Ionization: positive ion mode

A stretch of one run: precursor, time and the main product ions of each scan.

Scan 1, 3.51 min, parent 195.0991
mass/charge | 195.100 | 135.039 | 89.058 | 163.039 | 107.086 | 119.060 | 93.035 | 84.052 | 172.039 | 193.078 | 161.205 | 172.994 | 149.021 | 161.066 | 136.928 | 135.114 | 135.075 | 179.092 | 129.071
Intensity | 10000 | 2365 | 1949 | 1278 | 1022 | 1022 | 927 | 831 | 831 | 831 | 799 | 767 | 735 | 735 | 703 | 575 | 543 | 543 | 511

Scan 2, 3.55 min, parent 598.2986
mass/charge | 184.073 | 598.297 | 595.355 | 124.997 | 185.077 | 596.331 | 247.086 | 181.051 | 86.097
Intensity | 10000 | 5366 | 1084 | 685 | 565 | 475 | 275 | 232 | 210

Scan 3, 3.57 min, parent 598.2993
mass/charge | 184.073 | 598.299 | 595.360 | 124.999 | 596.359 | 596.232 | 359.151 | 185.079 | 595.245 | 241.109 | 267.159 | 133.079 | 166.063 | 207.060 | 539.365 | 577.288 | 221.061 | 385.166 | 89.055 | 418.662 | 332.133 | 121.104 | 395.145 | 593.142 | 169.011 | 333.169 | 384.150 | 468.131
Intensity | 10000 | 6851 | 2460 | 786 | 742 | 390 | 365 | 346 | 321 | 308 | 302 | 296 | 296 | 296 | 264 | 258 | 252 | 239 | 226 | 226 | 220 | 214 | 214 | 214 | 208 | 208 | 208 | 208

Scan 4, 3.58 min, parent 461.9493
mass/charge | 89.058 | 133.086 | 124.080 | 155.100 | 80.053 | 177.111 | 146.093 | 102.065 | 199.120 | 459.237 | 255.094 | 87.042 | 237.093 | 192.078 | 243.151 | 249.106 | 460.232 | 221.139 | 113.062 | 444.241 | 359.292 | 166.090 | 443.321 | 199.097 | 423.286 | 443.250 | 209.069 | 145.022
Intensity | 10000 | 7661 | 4141 | 3735 | 2500 | 2393 | 2312 | 2178 | 1827 | 1720 | 1586 | 1478 | 1478 | 1398 | 1398 | 1344 | 1344 | 1237 | 1210 | 1210 | 1183 | 1156 | 1156 | 1129 | 1102 | 1102 | 1075 | 1049

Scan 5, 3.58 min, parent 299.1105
mass/charge | 299.115 | 128.987 | 297.166 | 116.997 | 111.079 | 176.118 | 235.165 | 237.155 | 126.065 | 173.011 | 191.160 | 261.130 | 200.981 | 177.090 | 198.064 | 279.192 | 290.121 | 137.099 | 188.115 | 191.080 | 238.086 | 238.124 | 112.115 | 153.137 | 182.087 | 139.110 | 168.109 | 174.082
Intensity | 10000 | 1561 | 1329 | 1163 | 1130 | 1130 | 1130 | 1130 | 1096 | 1096 | 1096 | 1063 | 1030 | 997 | 997 | 997 | 997 | 930 | 930 | 930 | 930 | 930 | 897 | 831 | 831 | 797 | 797 | 797

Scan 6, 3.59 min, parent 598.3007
mass/charge | 184.074 | 598.296 | 595.352 | 596.347 | 595.240 | 185.080 | 125.000 | 596.268 | 209.081 | 321.099 | 437.250 | 577.344 | 416.153 | 359.135 | 186.082 | 318.076 | 136.074 | 179.070 | 280.080 | 411.146 | 422.187 | 177.116 | 309.131 | 380.209 | 158.073 | 167.110 | 291.108 | 383.692
Intensity | 10000 | 4182 | 3254 | 1531 | 991 | 894 | 862 | 517 | 485 | 442 | 420 | 420 | 410 | 388 | 377 | 377 | 367 | 367 | 367 | 356 | 345 | 334 | 334 | 334 | 323 | 323 | 323 | 323

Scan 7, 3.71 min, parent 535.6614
mass/charge | 533.269 | 89.059 | 533.295 | 133.086 | 102.069 | 80.055 | 124.082 | 309.202 | 307.150 | 186.068 | 206.132 | 177.110 | 491.310 | 533.175 | 179.010 | 433.482 | 168.107 | 355.112 | 385.225 | 225.130 | 133.057 | 173.082 | 186.115 | 331.216 | 129.064 | 190.140 | 239.060 | 155.091
Intensity | 10000 | 9563 | 9301 | 7280 | 6315 | 6229 | 5792 | 5000 | 4912 | 4211 | 3773 | 3685 | 3685 | 3685 | 3597 | 3509 | 3421 | 3333 | 3333 | 3245 | 3069 | 3069 | 3069 | 3069 | 2984 | 2984 | 2984 | 2896

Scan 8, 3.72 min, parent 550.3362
mass/charge | 177.111 | 133.084 | 199.127 | 89.059 | 155.098 | 547.280 | 102.068 | 265.145 | 124.081 | 87.045 | 548.267 | 276.151 | 188.098 | 548.302 | 221.139 | 166.090 | 80.052 | 251.162 | 309.171 | 219.060 | 111.071 | 146.100 | 225.104 | 249.136 | 323.177 | 547.325 | 144.077 | 151.036
Intensity | 10000 | 8901 | 6159 | 5923 | 5923 | 4197 | 3423 | 3094 | 3006 | 2829 | 2619 | 2292 | 2263 | 2233 | 2203 | 2053 | 1994 | 1906 | 1786 | 1667 | 1607 | 1518 | 1488 | 1488 | 1488 | 1488 | 1399 | 1369

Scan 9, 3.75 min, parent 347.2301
mass/charge | 347.233 | 345.166 | 233.116 | 321.100 | 164.118 | 137.098 | 345.230 | 331.153 | 293.214 | 95.047 | 89.058 | 221.142 | 135.108 | 153.020 | 161.063 | 183.105 | 249.174 | 320.140 | 159.103 | 175.057 | 125.056 | 132.941 | 246.111 | 260.124 | 81.070 | 122.061 | 147.080 | 332.139
Intensity | 10000 | 492 | 484 | 388 | 313 | 305 | 305 | 298 | 283 | 253 | 246 | 246 | 238 | 238 | 224 | 224 | 224 | 224 | 216 | 216 | 209 | 209 | 209 | 209 | 201 | 201 | 201 | 201

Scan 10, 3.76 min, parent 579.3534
mass/charge | 579.349 | 133.087 | 577.333 | 184.075 | 177.110 | 124.080 | 155.100 | 146.094 | 102.068 | 199.122 | 349.206 | 221.137 | 89.059 | 576.348 | 212.132 | 389.152 | 577.272 | 216.100 | 239.123 | 467.269 | 147.042 | 431.192 | 87.042 | 188.102 | 379.207 | 543.315 | 280.183 | 463.267
Intensity | 10000 | 8345 | 8164 | 5977 | 5679 | 4319 | 3699 | 3640 | 3491 | 3225 | 2485 | 2159 | 2130 | 2041 | 1686 | 1538 | 1538 | 1479 | 1479 | 1479 | 1390 | 1332 | 1301 | 1301 | 1243 | 1243 | 1183 | 1154

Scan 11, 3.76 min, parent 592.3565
mass/charge | 89.059 | 221.135 | 177.112 | 166.094 | 133.087 | 167.070 | 365.171 | 102.066 | 417.158 | 363.176 | 124.078 | 163.113 | 359.081 | 143.093 | 218.090 | 254.141 | 87.044 | 206.124 | 179.070 | 589.831 | 364.179 | 265.152 | 483.713 | 144.075 | 193.126 | 247.139 | 549.335 | 589.268
Intensity | 10000 | 9652 | 8793 | 8101 | 7500 | 6121 | 5601 | 5515 | 5429 | 5258 | 4914 | 4740 | 4568 | 4482 | 4225 | 4225 | 3965 | 3793 | 3707 | 3707 | 3533 | 3447 | 3447 | 3361 | 3275 | 3275 | 3275 | 3275

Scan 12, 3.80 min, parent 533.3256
mass/charge | 133.084 | 479.295 | 89.060 | 419.252 | 311.195 | 235.790 | 90.066 | 295.074 | 531.283 | 355.119 | 177.091 | 513.279 | 531.230 | 179.068 | 195.100 | 158.091 | 232.065 | 336.193 | 349.123 | 380.146 | 147.116 | 253.070 | 285.183 | 430.692 | 172.036 | 318.729 | 85.064 | 127.073
Intensity | 10000 | 6041 | 5833 | 5104 | 5000 | 4689 | 4585 | 4585 | 4482 | 4270 | 4167 | 4167 | 4063 | 3856 | 3856 | 3750 | 3750 | 3750 | 3750 | 3646 | 3543 | 3543 | 3543 | 3543 | 3439 | 3439 | 3333 | 3333

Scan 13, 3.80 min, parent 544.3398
mass/charge | 89.059 | 177.110 | 541.302 | 542.319 | 133.087 | 199.122 | 179.091 | 349.201 | 507.357 | 80.052 | 369.193 | 277.102 | 281.148 | 491.116 | 125.094 | 149.098 | 160.109 | 348.147 | 489.826 | 491.351 | 139.004 | 317.169 | 219.077 | 507.286 | 445.144 | 245.150 | 387.136 | 153.101
Intensity | 10000 | 9897 | 8042 | 7733 | 7007 | 6491 | 5976 | 5873 | 5667 | 5564 | 5052 | 4639 | 4536 | 4330 | 4021 | 4021 | 4021 | 4021 | 3918 | 3918 | 3815 | 3815 | 3712 | 3503 | 3400 | 3194 | 3194 | 3091

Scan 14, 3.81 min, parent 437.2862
mass/charge | 437.285 | 435.270 | 435.230 | 377.226 | 417.253 | 177.108 | 145.101 | 110.073 | 122.057 | 209.103 | 241.151 | 89.061 | 119.082 | 233.107 | 85.070 | 206.089 | 253.104 | 124.041 | 285.062 | 319.197 | 83.047 | 227.058 | 337.077 | 207.094 | 228.137 | 263.121 | 129.101 | 233.076
Intensity | 10000 | 3645 | 2749 | 786 | 493 | 457 | 438 | 429 | 429 | 429 | 365 | 338 | 338 | 338 | 329 | 320 | 320 | 311 | 301 | 292 | 274 | 274 | 274 | 265 | 265 | 265 | 256 | 256

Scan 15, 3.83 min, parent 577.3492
mass/charge | 575.318 | 133.085 | 269.058 | 251.140 | 463.263 | 575.256 | 405.085 | 87.045 | 89.059 | 211.101 | 351.171 | 574.302 | 521.308 | 351.211 | 169.085 | 393.197 | 427.171 | 293.170 | 419.247 | 151.072 | 333.204 | 453.758 | 347.123 | 411.191 | 189.131 | 137.064 | 182.097 | 265.129
Intensity | 10000 | 6761 | 6573 | 5333 | 5141 | 5141 | 5047 | 4855 | 4190 | 4190 | 4190 | 4190 | 3999 | 3905 | 3811 | 3811 | 3713 | 3619 | 3619 | 3523 | 3523 | 3523 | 3429 | 3429 | 3333 | 3238 | 3238 | 3238

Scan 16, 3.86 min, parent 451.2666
mass/charge | 451.268 | 449.249 | 335.182 | 393.230 | 431.271 | 335.146 | 251.124 | 125.094 | 349.241 | 149.097 | 124.080 | 333.193 | 433.291 | 211.129 | 336.178 | 147.104 | 448.297 | 434.257 | 207.093 | 393.182 | 102.067 | 261.114 | 166.089 | 448.259 | 268.060 | 288.146 | 391.252 | 433.179
Intensity | 10000 | 5991 | 1997 | 1357 | 770 | 744 | 705 | 652 | 627 | 614 | 587 | 587 | 587 | 574 | 561 | 548 | 548 | 509 | 496 | 496 | 470 | 470 | 457 | 444 | 431 | 431 | 405 | 405

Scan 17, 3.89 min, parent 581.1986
mass/charge | 579.353 | 355.118 | 578.342 | 323.090 | 153.052 | 367.117 | 351.213 | 465.282 | 184.071 | 369.188 | 353.200 | 87.042 | 309.170 | 363.216 | 579.243 | 284.138 | 547.246 | 341.658 | 505.296 | 179.065 | 573.204 | 107.052 | 125.060 | 133.063 | 167.069 | 267.160 | 299.090 | 267.104
Intensity | 10000 | 4360 | 3433 | 3132 | 2534 | 1880 | 1689 | 1581 | 1553 | 1499 | 1417 | 1362 | 1307 | 1307 | 1307 | 1281 | 1254 | 1226 | 1226 | 1199 | 1199 | 1172 | 1172 | 1172 | 1172 | 1117 | 1090 | 1063

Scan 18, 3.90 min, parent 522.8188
mass/charge | 133.087 | 521.312 | 521.275 | 89.058 | 146.095 | 520.288 | 155.099 | 124.082 | 221.134 | 177.115 | 267.152 | 520.333 | 199.124 | 347.166 | 166.092 | 117.090 | 265.147 | 353.238 | 519.311 | 521.206 | 102.068 | 164.105 | 167.069 | 281.135 | 519.280 | 109.064 | 125.980 | 195.091
Intensity | 10000 | 6382 | 4963 | 4290 | 3018 | 2693 | 2444 | 2344 | 2294 | 2169 | 1497 | 1497 | 1346 | 1346 | 1122 | 1022 | 1022 | 997 | 972 | 972 | 948 | 923 | 923 | 923 | 923 | 898 | 898 | 873

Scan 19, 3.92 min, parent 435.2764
mass/charge | 433.253 | 433.217 | 335.178 | 319.154 | 401.220 | 377.235 | 417.230 | 417.255 | 418.263 | 245.143 | 165.064 | 262.078 | 89.061 | 124.080 | 147.053 | 234.119 | 246.201 | 85.062 | 151.059 | 95.046 | 163.070 | 298.125 | 378.239 | 383.219 | 133.088 | 144.061 | 177.134 | 242.014
Intensity | 10000 | 5356 | 2389 | 2231 | 2205 | 1995 | 1811 | 1417 | 1181 | 1076 | 1050 | 1050 | 1024 | 998 | 998 | 971 | 919 | 892 | 892 | 814 | 814 | 814 | 814 | 814 | 788 | 788 | 788 | 788

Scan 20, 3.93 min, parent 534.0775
mass/charge | 133.085 | 531.293 | 221.136 | 89.063 | 177.112 | 532.287 | 124.082 | 211.130 | 515.266 | 517.263 | 316.093 | 310.106 | 455.151 | 518.324 | 131.093 | 146.094 | 181.087 | 407.234 | 486.341 | 479.260 | 102.068 | 147.098 | 517.301 | 275.154 | 487.967 | 139.114 | 477.289 | 519.324
Intensity | 10000 | 9354 | 6341 | 5286 | 4960 | 4880 | 4797 | 4148 | 4065 | 3985 | 3579 | 3496 | 3253 | 3170 | 3090 | 3090 | 3090 | 3090 | 3007 | 2927 | 2846 | 2846 | 2846 | 2764 | 2764 | 2683 | 2683 | 2683

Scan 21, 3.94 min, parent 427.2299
mass/charge | 427.232 | 425.256 | 425.208 | 123.043 | 177.112 | 165.087 | 227.131 | 125.094 | 135.115 | 413.214 | 101.056 | 389.211 | 89.061 | 245.140 | 213.067 | 377.268 | 409.219 | 163.103 | 223.168 | 299.120 | 385.165 | 409.267 | 111.074 | 135.057 | 207.106 | 213.136 | 219.130 | 334.186
Intensity | 10000 | 1190 | 923 | 677 | 605 | 595 | 585 | 554 | 554 | 554 | 523 | 492 | 482 | 472 | 441 | 441 | 441 | 421 | 421 | 421 | 421 | 421 | 400 | 400 | 390 | 390 | 390 | 390

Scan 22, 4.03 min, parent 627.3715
mass/charge | 624.036 | 624.348 | 133.086 | 624.855 | 177.112 | 146.093 | 625.348 | 309.196 | 184.079 | 625.035 | 625.249 | 339.091 | 124.077 | 321.186 | 468.244 | 623.038 | 89.065 | 286.946 | 593.325 | 251.092 | 622.026 | 423.238 | 140.006 | 541.988 | 197.111 | 207.076 | 259.886 | 371.246
Intensity | 10000 | 3257 | 3130 | 2793 | 2247 | 1807 | 1743 | 1344 | 1218 | 1218 | 1113 | 1093 | 1050 | 1008 | 966 | 966 | 903 | 903 | 861 | 840 | 819 | 798 | 778 | 778 | 735 | 735 | 735 | 735

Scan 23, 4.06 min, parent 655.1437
mass/charge | 133.086 | 652.373 | 177.109 | 124.080 | 653.366 | 307.139 | 221.136 | 191.068 | 155.095 | 90.064 | 309.141 | 349.206 | 367.193 | 144.085 | 479.282 | 653.279 | 184.071 | 280.148 | 352.178 | 265.161 | 649.370 | 80.056 | 299.077 | 219.104 | 392.226 | 582.301 | 77.018 | 309.172
Intensity | 10000 | 3801 | 3066 | 2300 | 2236 | 1661 | 1630 | 1565 | 1406 | 1373 | 1373 | 1373 | 1373 | 1342 | 1342 | 1342 | 1310 | 1310 | 1310 | 1246 | 1246 | 1214 | 1214 | 1182 | 1182 | 1150 | 1086 | 1086

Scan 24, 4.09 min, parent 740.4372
mass/charge | 184.073 | 740.434 | 738.413 | 737.416 | 185.078 | 351.215 | 541.350 | 125.002 | 423.251 | 704.424 | 297.153 | 736.390 | 177.056 | 184.109 | 421.236 | 534.281 | 723.424 | 145.056 | 171.103 | 214.029 | 321.098 | 722.430 | 220.100 | 261.209 | 465.272 | 392.180 | 729.607 | 283.145
Intensity | 10000 | 6597 | 1329 | 1309 | 757 | 624 | 522 | 481 | 470 | 440 | 429 | 419 | 388 | 378 | 378 | 368 | 368 | 358 | 358 | 358 | 358 | 358 | 348 | 348 | 348 | 338 | 338 | 327

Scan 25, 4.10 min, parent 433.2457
mass/charge | 245.138 | 227.126 | 415.231 | 125.097 | 171.102 | 228.131 | 397.222 | 189.114 | 431.235 | 431.201 | 246.137 | 416.241 | 93.071 | 377.227 | 97.101 | 126.097 | 305.172 | 293.132 | 431.288 | 135.080 | 417.244 | 156.951 | 398.233 | 318.145 | 99.067 | 163.076 | 375.185 | 421.138
Intensity | 10000 | 5386 | 2457 | 2058 | 1082 | 838 | 773 | 724 | 626 | 610 | 594 | 594 | 569 | 488 | 456 | 431 | 431 | 382 | 366 | 358 | 358 | 293 | 293 | 285 | 277 | 269 | 269 | 269

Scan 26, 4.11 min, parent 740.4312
mass/charge | 184.073 | 740.432 | 738.426 | 124.997 | 722.411 | 737.398 | 738.385 | 309.165 | 185.079 | 564.706 | 380.166 | 582.300 | 174.067 | 328.127 | 704.406 | 632.665 | 329.150 | 544.140 | 639.365 | 163.101 | 237.117 | 131.047 | 589.672 | 720.399 | 179.034 | 208.084 | 301.142 | 350.172
Intensity | 10000 | 7559 | 1075 | 1014 | 829 | 829 | 799 | 768 | 737 | 676 | 630 | 614 | 553 | 538 | 522 | 492 | 476 | 461 | 461 | 446 | 446 | 430 | 430 | 430 | 415 | 415 | 415 | 415

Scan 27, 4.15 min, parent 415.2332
mass/charge | 415.234 | 97.101 | 227.127 | 125.100 | 135.081 | 191.067 | 137.129 | 209.113 | 129.097 | 395.688 | 397.874 | 217.043 | 249.080 | 264.084 | 413.173 | 171.107 | 163.114 | 326.196 | 144.078 | 267.161 | 279.110 | 339.312 | 189.107 | 229.069 | 281.081 | 233.182 | 115.051 | 380.271
Intensity | 10000 | 1664 | 1628 | 1488 | 945 | 788 | 735 | 718 | 665 | 665 | 630 | 613 | 613 | 613 | 613 | 595 | 560 | 560 | 543 | 543 | 543 | 543 | 526 | 526 | 526 | 508 | 490 | 490

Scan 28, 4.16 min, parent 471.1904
mass/charge | 471.189 | 227.057 | 209.051 | 227.127 | 455.223 | 263.086 | 301.093 | 469.240 | 319.123 | 469.282 | 283.087 | 151.071 | 417.218 | 383.161 | 393.274 | 436.201 | 450.151 | 285.127 | 188.083 | 417.268 | 113.055 | 171.102 | 181.139 | 199.124 | 253.098 | 390.237 | 454.274 | 459.678
Intensity | 10000 | 2007 | 1063 | 995 | 944 | 877 | 860 | 793 | 776 | 776 | 759 | 725 | 674 | 658 | 658 | 658 | 624 | 590 | 573 | 573 | 557 | 557 | 557 | 540 | 540 | 540 | 540 | 540

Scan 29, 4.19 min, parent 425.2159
mass/charge | 425.218 | 423.237 | 423.120 | 285.021 | 156.011 | 209.153 | 151.110 | 235.134 | 247.087 | 416.812 | 249.149 | 271.058 | 423.276 | 272.178 | 99.042 | 225.143 | 248.988 | 301.087 | 319.099 | 99.081 | 219.143 | 139.107 | 195.111 | 288.018 | 199.059 | 292.082 | 322.099 | 127.073
Intensity | 10000 | 1938 | 1245 | 1204 | 1122 | 1122 | 1000 | 959 | 878 | 857 | 816 | 796 | 796 | 776 | 755 | 755 | 755 | 735 | 735 | 714 | 673 | 653 | 653 | 653 | 612 | 612 | 612 | 571

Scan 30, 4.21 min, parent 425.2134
mass/charge | 425.215 | 423.237 | 285.024 | 139.114 | 287.023 | 423.126 | 209.151 | 423.183 | 153.090 | 156.013 | 223.099 | 365.200 | 241.106 | 357.088 | 211.093 | 325.195 | 144.051 | 262.101 | 265.102 | 338.178 | 151.114 | 175.073 | 214.752 | 180.072 | 209.115 | 371.214 | 221.119 | 125.092
Intensity | 10000 | 5156 | 4678 | 3652 | 1934 | 1814 | 1694 | 1479 | 1384 | 1146 | 1146 | 1146 | 1122 | 1074 | 1002 | 1002 | 955 | 955 | 955 | 931 | 859 | 859 | 859 | 787 | 787 | 787 | 764 | 740

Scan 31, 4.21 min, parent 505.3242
mass/charge | 503.300 | 505.329 | 503.341 | 449.301 | 503.232 | 227.122 | 165.089 | 502.320 | 188.101 | 291.127 | 109.061 | 190.060 | 237.107 | 345.204 | 259.171 | 224.183 | 443.086 | 261.111 | 379.231 | 199.137 | 356.146 | 502.278 | 123.075 | 161.095 | 183.105 | 142.045 | 256.207 | 489.291
Intensity | 10000 | 7856 | 2666 | 1896 | 1731 | 1511 | 1428 | 1373 | 1292 | 1263 | 1236 | 1181 | 1126 | 1126 | 1099 | 1071 | 1071 | 1044 | 1016 | 989 | 989 | 989 | 961 | 961 | 961 | 906 | 906 | 906

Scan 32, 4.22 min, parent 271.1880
mass/charge | 271.187 | 165.133 | 249.096 | 197.050 | 85.064 | 170.917 | 195.138 | 81.071 | 91.055 | 131.000 | 195.176 | 197.167 | 161.987 | 235.198 | 253.225 | 133.100 | 171.079 | 197.081 | 231.054 | 247.084 | 264.150 | 263.066 | 226.084 | 181.085 | 259.089
Intensity | 10000 | 1265 | 722 | 700 | 677 | 587 | 587 | 564 | 564 | 564 | 542 | 542 | 519 | 497 | 497 | 451 | 451 | 451 | 451 | 451 | 451 | 429 | 384 | 361 | 361

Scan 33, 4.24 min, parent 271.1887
mass/charge | 271.189 | 83.049 | 235.207 | 192.152 | 140.048 | 254.178 | 119.082 | 155.106 | 235.137 | 79.058 | 180.068 | 234.156 | 213.162 | 259.089 | 214.077 | 209.119 | 227.149 | 129.076 | 149.137 | 217.103
Intensity | 10000 | 1775 | 1399 | 1296 | 1229 | 1160 | 1092 | 1024 | 1024 | 990 | 990 | 956 | 922 | 922 | 853 | 819 | 785 | 682 | 682 | 546

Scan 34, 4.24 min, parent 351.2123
mass/charge | 351.212 | 349.189 | 93.068 | 251.171 | 272.107 | 221.113 | 331.252 | 151.108 | 253.137 | 235.173 | 273.062 | 93.058 | 155.104 | 349.241 | 333.300 | 133.103 | 190.101 | 188.084 | 99.043 | 164.962 | 167.107 | 250.077 | 153.096 | 291.154 | 170.999 | 201.126 | 171.114 | 263.164
Intensity | 10000 | 2251 | 1345 | 1169 | 1111 | 1082 | 1082 | 1053 | 1053 | 1024 | 994 | 965 | 936 | 936 | 906 | 877 | 877 | 848 | 818 | 818 | 818 | 818 | 789 | 789 | 760 | 760 | 731 | 731

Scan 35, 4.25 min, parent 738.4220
mass/charge | 184.073 | 738.419 | 734.938 | 734.441 | 193.084 | 289.016 | 735.352 | 382.209 | 736.426 | 735.430 | 351.214 | 344.105 | 103.074 | 182.140 | 369.256 | 492.257 | 569.301 | 685.342 | 733.400 | 235.115 | 583.346 | 644.033 | 373.184 | 687.443 | 735.914 | 231.073 | 414.242 | 729.879
Intensity | 10000 | 3145 | 1509 | 1073 | 909 | 818 | 818 | 800 | 800 | 782 | 745 | 673 | 654 | 637 | 637 | 637 | 637 | 618 | 618 | 600 | 600 | 600 | 582 | 582 | 582 | 564 | 564 | 564

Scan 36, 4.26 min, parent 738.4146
mass/charge | 184.072 | 738.423 | 735.430 | 451.262 | 735.949 | 734.946 | 383.197 | 717.410 | 736.443 | 409.254 | 177.055 | 698.238 | 141.095 | 537.328 | 381.193 | 649.632 | 719.386 | 375.724 | 735.374 | 348.088 | 89.059 | 339.181 | 736.504 | 228.067 | 449.295 | 479.112 | 229.146 | 403.677
Intensity | 10000 | 8276 | 1326 | 1016 | 810 | 795 | 781 | 707 | 692 | 677 | 648 | 648 | 619 | 619 | 574 | 560 | 560 | 545 | 545 | 530 | 515 | 515 | 515 | 501 | 501 | 501 | 486 | 486

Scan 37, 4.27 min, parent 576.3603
mass/charge | 573.310 | 133.085 | 574.320 | 419.242 | 177.114 | 146.091 | 243.156 | 461.273 | 165.095 | 521.307 | 127.075 | 209.076 | 363.214 | 573.364 | 227.164 | 139.075 | 143.107 | 249.166 | 437.249 | 191.122 | 519.263 | 197.122 | 267.155 | 463.261 | 573.266 | 364.190 | 405.227 | 447.166
Intensity | 10000 | 9273 | 8002 | 6635 | 5907 | 5456 | 5180 | 4908 | 4728 | 4728 | 4636 | 4544 | 4456 | 4456 | 4364 | 4273 | 4273 | 4093 | 4001 | 3819 | 3819 | 3727 | 3637 | 3637 | 3637 | 3455 | 3363 | 3363

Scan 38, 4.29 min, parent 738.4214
mass/charge | 184.073 | 738.417 | 735.428 | 736.397 | 351.192 | 473.807 | 625.596 | 434.219 | 155.105 | 346.236 | 403.204 | 640.379 | 124.996 | 537.299 | 249.135 | 435.205 | 495.248 | 185.076 | 207.149 | 247.092 | 276.122 | 333.203 | 271.147 | 167.033 | 260.128 | 279.128 | 286.129 | 349.166
Intensity | 10000 | 5840 | 1987 | 1802 | 1324 | 1242 | 1242 | 1077 | 849 | 807 | 807 | 807 | 787 | 787 | 766 | 704 | 704 | 683 | 683 | 683 | 683 | 683 | 662 | 642 | 621 | 621 | 621 | 621

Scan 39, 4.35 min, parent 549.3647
mass/charge | 547.364 | 547.293 | 335.192 | 546.335 | 133.090 | 433.222 | 363.212 | 547.251 | 177.110 | 184.066 | 335.171 | 115.076 | 113.061 | 501.300 | 191.130 | 364.216 | 223.079 | 317.166 | 323.144 | 97.066 | 448.191 | 85.064 | 211.131 | 267.162 | 345.218 | 166.080 | 353.701 | 306.192
Intensity | 10000 | 4580 | 1401 | 1238 | 1168 | 1121 | 1098 | 1075 | 1005 | 958 | 958 | 934 | 888 | 888 | 864 | 864 | 841 | 841 | 841 | 818 | 818 | 795 | 795 | 795 | 795 | 771 | 771 | 748

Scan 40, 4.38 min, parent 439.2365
mass/charge | 437.215 | 437.254 | 171.114 | 177.113 | 123.040 | 213.119 | 383.130 | 436.270 | 121.101 | 139.113 | 264.163 | 193.126 | 301.161 | 393.024 | 107.083 | 248.113 | 246.080 | 262.070 | 98.066 | 159.074 | 170.986 | 294.121 | 436.227 | 184.105 | 195.040 | 432.231 | 364.195 | 421.321
Intensity | 10000 | 8856 | 8715 | 7285 | 6575 | 6575 | 6287 | 6287 | 6146 | 6146 | 6146 | 6000 | 5859 | 5572 | 5431 | 5287 | 5144 | 5144 | 5000 | 5000 | 5000 | 4859 | 4859 | 4572 | 4572 | 4572 | 4428 | 4428

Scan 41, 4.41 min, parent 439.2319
mass/charge | 439.231 | 437.262 | 436.274 | 437.197 | 423.118 | 211.093 | 307.160 | 294.118 | 141.096 | 393.102 | 321.202 | 369.230 | 139.112 | 362.196 | 425.283 | 429.235 | 347.099 | 283.166 | 115.074 | 215.159 | 272.180 | 192.129 | 273.149 | 286.149 | 199.155 | 218.102 | 226.121 | 231.138
Intensity | 10000 | 1392 | 1259 | 821 | 649 | 469 | 446 | 414 | 383 | 328 | 320 | 320 | 313 | 313 | 305 | 305 | 289 | 282 | 274 | 274 | 274 | 266 | 266 | 266 | 258 | 258 | 258 | 258

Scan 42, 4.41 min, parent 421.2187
mass/charge | 419.242 | 419.273 | 403.283 | 211.095 | 125.092 | 141.086 | 149.094 | 235.149 | 170.022 | 276.139 | 305.145 | 404.271 | 181.099 | 403.243 | 219.140 | 418.232 | 419.197 | 379.106 | 348.219 | 203.032 | 211.064 | 249.184 | 313.173 | 263.150 | 307.153 | 362.247 | 206.148 | 227.114
Intensity | 10000 | 9037 | 2834 | 2139 | 1605 | 1150 | 1043 | 990 | 963 | 963 | 963 | 963 | 910 | 883 | 856 | 856 | 856 | 829 | 775 | 749 | 749 | 749 | 749 | 722 | 722 | 722 | 695 | 695

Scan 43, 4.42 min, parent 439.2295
mass/charge | 439.230 | 436.276 | 437.281 | 205.126 | 294.113 | 312.126 | 304.137 | 123.079 | 155.104 | 251.133 | 123.038 | 201.107 | 139.112 | 211.095 | 265.144 | 197.124 | 207.020 | 311.708 | 397.109 | 157.075 | 102.064 | 211.141 | 181.048 | 255.171 | 297.129 | 436.669 | 146.093 | 177.020
Intensity | 10000 | 1240 | 1010 | 569 | 560 | 459 | 413 | 404 | 404 | 395 | 377 | 367 | 358 | 349 | 331 | 321 | 321 | 321 | 321 | 312 | 303 | 303 | 294 | 294 | 294 | 294 | 275 | 275

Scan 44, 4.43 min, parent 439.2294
mass/charge | 439.230 | 437.247 | 436.275 | 119.084 | 155.107 | 312.125 | 423.125 | 121.103 | 173.099 | 246.147 | 171.104 | 294.117 | 233.128 | 405.259 | 321.175 | 189.125 | 179.103 | 112.081 | 134.100 | 138.101 | 195.131 | 235.130 | 296.111 | 273.181 | 424.133 | 187.144 | 341.188 | 410.128
Intensity | 10000 | 1660 | 1265 | 952 | 861 | 810 | 718 | 557 | 557 | 536 | 516 | 486 | 455 | 455 | 445 | 435 | 395 | 385 | 374 | 344 | 344 | 344 | 344 | 334 | 334 | 324 | 324 | 324

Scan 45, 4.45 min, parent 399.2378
mass/charge | 399.240 | 211.134 | 227.125 | 109.101 | 149.099 | 83.048 | 97.099 | 125.099 | 191.105 | 209.113 | 363.258 | 379.253 | 333.368 | 101.059 | 99.089 | 131.083 | 163.114 | 261.066 | 321.051 | 347.135 | 83.086 | 303.109 | 135.125 | 243.936 | 93.066 | 111.077 | 119.091 | 185.084
Intensity | 10000 | 2119 | 1881 | 1582 | 1553 | 1433 | 1254 | 1254 | 1164 | 1164 | 1105 | 1015 | 985 | 955 | 925 | 925 | 925 | 925 | 925 | 925 | 895 | 895 | 865 | 865 | 836 | 836 | 836 | 836

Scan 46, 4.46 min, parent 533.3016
mass/charge | 533.304 | 531.291 | 133.089 | 531.360 | 97.066 | 477.278 | 125.096 | 275.082 | 177.115 | 419.246 | 335.179 | 379.691 | 444.212 | 530.245 | 291.156 | 529.965 | 179.107 | 351.181 | 487.262 | 513.209 | 440.193 | 215.081 | 407.253 | 475.262 | 493.221 | 297.107 | 193.070 | 267.011
Intensity | 10000 | 3687 | 3127 | 2183 | 1888 | 1770 | 1593 | 1268 | 1180 | 1151 | 1121 | 1121 | 1033 | 1033 | 1003 | 1003 | 974 | 974 | 974 | 974 | 944 | 914 | 914 | 914 | 914 | 885 | 856 | 826

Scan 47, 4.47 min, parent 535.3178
mass/charge | 535.322 | 533.310 | 133.084 | 125.092 | 419.240 | 335.180 | 501.269 | 291.163 | 477.278 | 501.312 | 419.280 | 333.206 | 387.233 | 193.157 | 515.299 | 399.227 | 422.258 | 233.154 | 436.230 | 391.215 | 437.271 | 279.150 | 317.174 | 159.112 | 386.688 | 181.064 | 260.165 | 208.107
Intensity | 10000 | 8301 | 1342 | 1256 | 1223 | 1036 | 1036 | 1019 | 1002 | 1002 | 968 | 917 | 917 | 866 | 798 | 781 | 781 | 713 | 713 | 696 | 679 | 662 | 645 | 628 | 628 | 611 | 611 | 594

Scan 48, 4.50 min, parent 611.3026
mass/charge | 611.304 | 609.326 | 608.337 | 609.273 | 163.072 | 221.116 | 239.117 | 608.422 | 304.094 | 451.192 | 225.077 | 535.330 | 579.402 | 373.187 | 195.115 | 327.155 | 545.307 | 177.098 | 109.068 | 252.119 | 415.221 | 423.201 | 534.300 | 517.112 | 550.683 | 155.045 | 467.537 | 115.076
Intensity | 10000 | 3540 | 1829 | 1741 | 1387 | 1268 | 1239 | 1180 | 1151 | 1151 | 1121 | 1121 | 1121 | 1091 | 1062 | 1062 | 1062 | 1033 | 1003 | 1003 | 1003 | 1003 | 974 | 944 | 944 | 914 | 914 | 885

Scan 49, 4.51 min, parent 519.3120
mass/charge | 517.315 | 359.207 | 503.341 | 373.221 | 173.135 | 501.303 | 258.156 | 291.182 | 461.292 | 168.110 | 503.273 | 153.132 | 213.123 | 229.150 | 241.060 | 289.166 | 227.126 | 205.050 | 223.783 | 362.061 | 501.330 | 153.101 | 225.128 | 516.626 | 338.187 | 418.256 | 469.245 | 206.088
Intensity | 10000 | 2806 | 2716 | 2625 | 2353 | 2127 | 2036 | 1991 | 1856 | 1766 | 1720 | 1630 | 1584 | 1584 | 1584 | 1584 | 1539 | 1494 | 1494 | 1494 | 1494 | 1448 | 1448 | 1448 | 1403 | 1403 | 1358 | 1312

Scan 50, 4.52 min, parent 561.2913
mass/charge | 559.326 | 133.084 | 559.194 | 213.109 | 371.149 | 117.089 | 529.319 | 279.164 | 89.060 | 209.149 | 335.184 | 155.112 | 173.116 | 101.056 | 228.148 | 261.041 | 171.103 | 491.969 | 523.346 | 443.243 | 473.763 | 543.342 | 263.161 | 543.383 | 444.286 | 291.149 | 125.091 | 165.090
Intensity | 10000 | 3679 | 3202 | 2566 | 2488 | 2381 | 1985 | 1747 | 1693 | 1562 | 1562 | 1508 | 1508 | 1456 | 1456 | 1456 | 1350 | 1350 | 1323 | 1296 | 1296 | 1296 | 1244 | 1217 | 1190 | 1165 | 1138 | 1138

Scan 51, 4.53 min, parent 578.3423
mass/charge | 578.348 | 576.324 | 575.317 | 363.217 | 211.142 | 419.236 | 117.084 | 143.107 | 433.218 | 199.109 | 265.150 | 384.174 | 375.204 | 393.212 | 261.107 | 523.326 | 257.178 | 293.171 | 319.203 | 463.256 | 543.371 | 209.112 | 247.089 | 335.190 | 435.236 | 191.144 | 283.151 | 345.169
Intensity | 10000 | 4827 | 4043 | 3086 | 2566 | 2478 | 2217 | 2217 | 2174 | 2087 | 2043 | 1957 | 1870 | 1870 | 1826 | 1826 | 1782 | 1740 | 1740 | 1740 | 1652 | 1609 | 1609 | 1609 | 1609 | 1565 | 1565 | 1565
